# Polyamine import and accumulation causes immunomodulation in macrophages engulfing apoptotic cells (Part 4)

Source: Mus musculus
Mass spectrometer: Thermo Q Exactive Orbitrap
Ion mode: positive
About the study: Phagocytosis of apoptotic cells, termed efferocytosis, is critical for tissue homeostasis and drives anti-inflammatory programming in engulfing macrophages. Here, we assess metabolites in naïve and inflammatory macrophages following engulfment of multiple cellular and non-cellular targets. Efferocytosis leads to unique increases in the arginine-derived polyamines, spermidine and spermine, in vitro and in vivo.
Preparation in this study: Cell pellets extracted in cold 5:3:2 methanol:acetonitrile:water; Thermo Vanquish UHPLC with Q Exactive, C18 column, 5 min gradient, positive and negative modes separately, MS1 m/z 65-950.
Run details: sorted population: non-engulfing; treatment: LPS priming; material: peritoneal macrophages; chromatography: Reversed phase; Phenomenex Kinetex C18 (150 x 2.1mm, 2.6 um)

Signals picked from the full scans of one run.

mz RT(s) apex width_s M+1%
114.074 8 8.8e4 7 -
132.978 8 7.0e4 20 -
129.055 8 5.6e4 4 -
331.915 8 4.8e4 5 -
159.149 8 4.3e4 6 -
153.077 8 4.0e4 9 -
170.081 8 4.3e4 2 -
113.007 9 6.0e4 12 -
185.989 9 6.0e4 7 -
138.480 9 5.6e4 7 -
201.972 9 5.4e4 6 -
173.128 9 4.9e4 2 -
117.028 9 4.9e4 6 -
121.065 9 3.9e4 2 -
112.062 9 4.5e4 1 -
129.054 10 5.0e4 3 -
135.530 10 4.4e4 3 -
156.065 11 5.0e4 7 -
118.032 11 5.0e4 7 -
224.988 11 6.1e4 7 -
104.524 11 5.6e4 8 -
155.987 11 4.9e4 3 -
113.096 11 4.9e4 4 -
141.102 11 4.2e4 3 -
130.123 11 3.8e4 2 -
115.039 11 6.5e4 26 -
69.071 11 5.0e4 23 -
169.990 11 4.9e4 4 -
197.117 12 5.3e4 9 -
127.544 12 5.2e4 3 -
102.038 12 7.4e4 5 -
113.968 12 4.8e4 2 -
142.967 12 4.7e4 3 -
123.092 12 3.8e4 3 -
156.138 12 5.8e4 10 -
139.098 12 4.2e4 6 -
85.060 13 4.8e4 2 -
131.070 13 4.8e4 5 -
86.024 13 4.6e4 8 -
188.978 14 5.3e4 2 -
107.518 14 4.8e4 3 -
110.522 14 1.0e6 9 -
109.516 14 5.5e4 4 -
192.138 14 5.4e4 10 -
133.927 14 5.4e4 13 -
227.163 14 4.7e4 4 -
187.959 14 4.4e4 4 -
79.520 14 4.4e4 2 -
154.086 14 4.3e4 5 -
199.975 14 4.1e4 4 -
173.960 14 4.0e4 2 -
160.969 15 5.8e4 3 -
165.091 15 4.0e4 4 -
112.029 15 4.9e4 4 -
75.064 15 4.4e4 5 -
104.524 15 4.2e4 2 -
153.077 15 5.0e4 3 -
331.915 15 3.4e4 2 -
140.070 16 5.1e4 2 -
82.066 16 4.9e4 4 -
202.975 16 4.3e4 4 -
111.067 16 6.0e4 27 -
109.065 16 5.8e4 21 -
170.081 17 5.9e4 4 -
140.070 17 5.7e4 4 -
118.943 17 5.3e4 2 -
199.975 17 5.2e4 4 -
154.997 17 6.5e4 4 -
90.529 17 5.4e4 5 -
137.082 17 5.4e4 10 -
199.029 17 5.3e4 2 -
113.035 18 5.0e4 8 -
129.054 18 4.8e4 5 -
121.065 18 4.4e4 7 -
170.117 18 4.3e4 3 -
81.045 18 3.6e4 2 -
117.028 18 4.8e4 3 -
128.046 18 5.7e4 17 -
154.086 18 4.9e4 6 -
114.074 19 9.6e4 7 -
129.055 19 5.3e4 5 -
436.341 19 4.9e4 4 -
173.960 19 4.9e4 6 -
73.085 19 4.7e4 7 -
147.990 19 4.7e4 15 -
145.086 19 4.6e4 5 -
118.123 19 3.7e4 3 -
201.972 19 5.9e4 6 -
141.102 19 5.3e4 8 -
133.927 19 4.8e4 10 -
187.107 19 4.2e4 5 -
111.024 20 4.4e4 4 -
97.029 20 4.6e4 4 -
218.984 20 5.9e4 7 -
142.061 20 5.0e4 12 -
161.002 20 4.1e4 4 -
162.002 20 3.8e4 2 -
140.070 21 5.5e4 3 -
139.098 21 4.5e4 3 -
213.112 21 3.9e4 4 -
175.108 21 3.7e4 3 -
197.117 21 5.3e4 6 -
88.525 21 4.3e4 2 -
149.956 21 4.1e4 2 -
187.959 21 4.1e4 3 -
341.002 21 4.0e4 2 -
138.480 22 4.8e4 3 -
191.001 22 3.9e4 2 -
107.518 23 5.1e4 3 -
140.070 24 6.0e4 2 -
156.065 24 4.7e4 11 -
129.054 24 4.5e4 2 -
153.077 24 4.5e4 7 -
227.164 24 4.1e4 4 -
147.076 24 4.1e4 3 -
113.096 24 5.7e4 19 -
112.062 24 5.0e4 6 -
86.024 24 5.0e4 6 -
85.060 24 4.9e4 12 -
341.002 24 4.4e4 4 -
160.969 24 4.4e4 3 -
114.074 24 8.2e4 13 -
140.032 24 5.4e4 21 -
188.128 24 4.9e4 4 -
83.050 24 4.5e4 3 -
218.984 24 4.4e4 2 -
155.987 24 4.2e4 4 -
118.032 24 4.2e4 3 -
121.065 24 4.2e4 3 -
104.046 25 4.8e4 13 -
141.055 25 4.7e4 26 -
123.067 25 3.9e4 3 -
85.048 25 4.4e4 13 -
121.101 25 4.0e4 4 -
331.915 25 4.4e4 3 -
124.076 25 3.7e4 2 -
159.965 26 7.8e4 8 -
102.038 26 7.1e4 4 -
137.082 26 6.1e4 9 -
154.996 26 5.1e4 5 -
111.024 26 5.0e4 2 -
137.071 26 4.8e4 6 -
170.117 26 4.0e4 4 -
176.952 26 3.9e4 4 -
100.014 26 6.2e4 18 -
116.966 26 5.6e4 18 -
95.044 26 5.5e4 11 -
200.991 26 4.9e4 6 -
140.070 27 5.2e4 3 -
140.032 27 4.5e4 2 -
130.123 27 4.4e4 2 -
196.008 27 4.0e4 4 -
153.055 27 5.5e4 24 -
159.149 27 4.4e4 2 -
172.133 27 3.9e4 2 -
220.934 27 3.6e4 3 -
153.077 28 4.9e4 5 -
173.960 28 4.6e4 4 -
224.988 28 5.4e4 12 -
170.081 28 5.3e4 7 -
83.086 28 4.7e4 4 -
178.086 28 4.5e4 7 -
152.071 28 4.2e4 3 -
121.065 29 4.3e4 4 -
184.075 29 4.2e4 5 -
140.070 29 5.4e4 2 -
137.071 29 3.9e4 2 -
202.975 29 4.9e4 4 -
116.082 30 6.2e4 10 -
144.138 30 5.9e4 21 -
164.070 30 5.3e4 8 -
109.516 30 5.3e4 2 -
149.956 30 4.5e4 6 -
129.054 30 4.4e4 2 -
85.060 30 4.4e4 3 -
140.070 30 6.1e4 2 -
162.002 30 4.3e4 4 -
82.066 30 4.9e4 12 -
184.485 31 6.5e4 4 -
90.529 31 4.8e4 2 -
124.076 31 4.5e4 3 -
341.002 31 4.5e4 4 -
145.086 31 4.2e4 5 -
154.997 31 5.6e4 4 -
188.128 31 5.2e4 4 -
217.998 31 4.3e4 3 -
211.132 31 4.1e4 3 -
74.099 31 4.0e4 2 -
113.024 31 4.0e4 1 -
129.054 32 5.3e4 3 -
139.098 32 4.4e4 9 -
156.065 32 4.6e4 7 -
138.480 33 1.0e5 3 -
126.077 33 5.7e4 20 -
140.071 33 5.7e4 3 -
116.524 34 1.5e5 3 -
125.530 34 1.5e5 2 -
94.545 34 2.2e5 2 -
170.985 34 1.3e6 2 -
287.888 34 1.2e6 2 -
